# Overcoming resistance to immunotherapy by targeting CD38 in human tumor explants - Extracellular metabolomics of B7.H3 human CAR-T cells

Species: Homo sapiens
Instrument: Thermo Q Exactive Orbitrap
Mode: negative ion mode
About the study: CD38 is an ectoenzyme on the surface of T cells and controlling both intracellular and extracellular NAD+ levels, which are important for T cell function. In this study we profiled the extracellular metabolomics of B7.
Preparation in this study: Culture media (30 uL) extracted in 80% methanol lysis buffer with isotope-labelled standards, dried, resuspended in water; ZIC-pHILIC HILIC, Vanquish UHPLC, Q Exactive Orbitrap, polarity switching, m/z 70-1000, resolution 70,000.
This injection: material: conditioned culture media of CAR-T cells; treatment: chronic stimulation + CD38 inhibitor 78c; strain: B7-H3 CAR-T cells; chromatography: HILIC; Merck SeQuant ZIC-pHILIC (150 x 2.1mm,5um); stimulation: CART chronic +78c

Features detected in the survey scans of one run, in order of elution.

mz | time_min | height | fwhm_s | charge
207.014 | 12.40 | 1.5e5 | 25 | -
163.024 | 12.42 | 1.7e5 | 25 | -
365.036 | 12.44 | 1.9e5 | 13 | -
277.056 | 12.48 | 1.9e5 | 14 | -
321.046 | 12.50 | 6.8e5 | 14 | 1
261.025 | 12.52 | 3.2e5 | 14 | 1
96.969 | 12.54 | 1.4e6 | 15 | -
285.154 | 12.54 | 7.2e5 | 13 | 1
171.075 | 12.54 | 1.7e5 | 17 | -
251.041 | 12.54 | 1.5e5 | 14 | -
305.047 | 12.60 | 8.8e5 | 18 | -
317.062 | 12.60 | 5.0e5 | 11 | 1
333.046 | 12.72 | 4.4e5 | 23 | 1
210.931 | 12.72 | 3.5e5 | 48 | -
286.911 | 12.72 | 3.0e5 | 66 | -
311.001 | 12.72 | 1.5e5 | 10 | -
134.973 | 12.72 | 1.5e5 | 73 | -
128.035 | 12.74 | 1.6e6 | 13 | -
208.934 | 12.74 | 8.8e5 | 67 | -
117.036 | 12.74 | 1.6e5 | 21 | -
319.030 | 12.76 | 4.5e5 | 14 | 1
174.947 | 12.76 | 3.4e5 | 63 | -
252.924 | 12.76 | 2.4e5 | 26 | -
234.913 | 12.76 | 1.8e5 | 26 | -
197.986 | 12.83 | 1.8e5 | 17 | -
96.969 | 12.87 | 1.2e6 | 115 | -
281.051 | 12.87 | 2.6e5 | 12 | -
259.045 | 12.87 | 2.4e5 | 17 | -
336.898 | 12.89 | 6.1e5 | 57 | -
359.025 | 12.89 | 3.0e5 | 14 | 1
159.114 | 12.89 | 2.9e5 | 17 | -
147.030 | 12.91 | 6.4e5 | 13 | -
220.936 | 12.93 | 2.1e5 | 91 | -
94.993 | 12.93 | 1.8e5 | 14 | -
128.035 | 12.95 | 1.5e6 | 11 | -
238.967 | 12.99 | 2.1e5 | 25 | -
169.014 | 12.99 | 1.6e5 | 17 | -
261.025 | 13.01 | 4.2e5 | 20 | 1
94.993 | 13.01 | 1.8e5 | 6 | -
117.986 | 13.07 | 3.7e5 | 22 | -
101.024 | 13.09 | 1.6e6 | 12 | -
96.977 | 13.09 | 5.9e5 | 20 | -
115.999 | 13.09 | 1.6e5 | 24 | -
131.082 | 13.13 | 6.1e5 | 30 | -
381.031 | 13.19 | 4.2e5 | 13 | 1
128.035 | 13.21 | 1.5e6 | 18 | -
280.902 | 13.21 | 1.6e5 | 90 | -
162.960 | 13.23 | 4.0e5 | 89 | -
194.939 | 13.23 | 2.2e5 | 88 | -
320.895 | 13.25 | 2.9e5 | 89 | -
228.931 | 13.25 | 2.5e5 | 62 | -
358.880 | 13.25 | 2.4e5 | 54 | -
337.898 | 13.25 | 1.5e5 | 55 | -
240.053 | 13.29 | 5.4e5 | 11 | -
149.027 | 13.29 | 2.4e5 | 11 | -
335.902 | 13.29 | 1.7e5 | 58 | -
484.879 | 13.29 | 1.5e5 | 48 | -
135.945 | 13.31 | 2.8e5 | 57 | -
240.870 | 13.31 | 1.8e5 | 31 | -
485.198 | 13.33 | 1.6e5 | 14 | 1
321.046 | 13.33 | 1.6e5 | 14 | -
231.014 | 13.35 | 3.7e5 | 11 | -
310.902 | 13.35 | 3.4e5 | 21 | -
94.993 | 13.35 | 2.0e5 | 13 | -
159.030 | 13.37 | 2.6e5 | 11 | -
323.146 | 13.37 | 1.8e5 | 18 | -
298.913 | 13.39 | 4.0e5 | 91 | -
161.009 | 13.41 | 1.9e5 | 35 | -
122.967 | 13.41 | 1.8e5 | 94 | -
204.998 | 13.41 | 1.7e5 | 17 | -
117.036 | 13.41 | 1.5e5 | 26 | -
94.993 | 13.43 | 2.3e5 | 5 | -
117.019 | 13.43 | 2.0e5 | 270 | -
100.985 | 13.49 | 7.7e5 | 8 | -
124.988 | 13.51 | 2.3e5 | 14 | -
96.977 | 13.53 | 6.2e5 | 14 | -
291.054 | 13.53 | 2.4e5 | 20 | -
145.104 | 13.53 | 1.5e5 | 15 | -
313.185 | 13.55 | 1.6e6 | 19 | -
128.035 | 13.55 | 1.5e6 | 15 | -
347.025 | 13.55 | 1.2e6 | 18 | 1
142.998 | 13.55 | 5.8e5 | 15 | 1
124.040 | 13.55 | 5.2e5 | 8 | -
185.090 | 13.55 | 5.0e5 | 22 | -
140.983 | 13.55 | 2.2e5 | 28 | -
265.056 | 13.55 | 1.8e5 | 19 | -
321.059 | 13.55 | 1.8e5 | 19 | -
314.189 | 13.61 | 1.9e5 | 20 | -
146.095 | 13.61 | 1.8e5 | 18 | -
153.112 | 13.63 | 8.9e5 | 19 | -
357.026 | 13.63 | 1.5e5 | 21 | -
397.040 | 13.65 | 1.9e5 | 21 | -
117.036 | 13.65 | 1.6e5 | 27 | -
320.062 | 13.69 | 3.3e5 | 25 | -
233.030 | 13.69 | 1.8e5 | 14 | -
217.035 | 13.69 | 1.6e5 | 13 | -
170.997 | 13.71 | 1.9e5 | 96 | -
100.985 | 13.73 | 7.7e5 | 20 | -
115.003 | 13.75 | 2.2e5 | 15 | -
375.050 | 13.75 | 1.8e5 | 13 | -
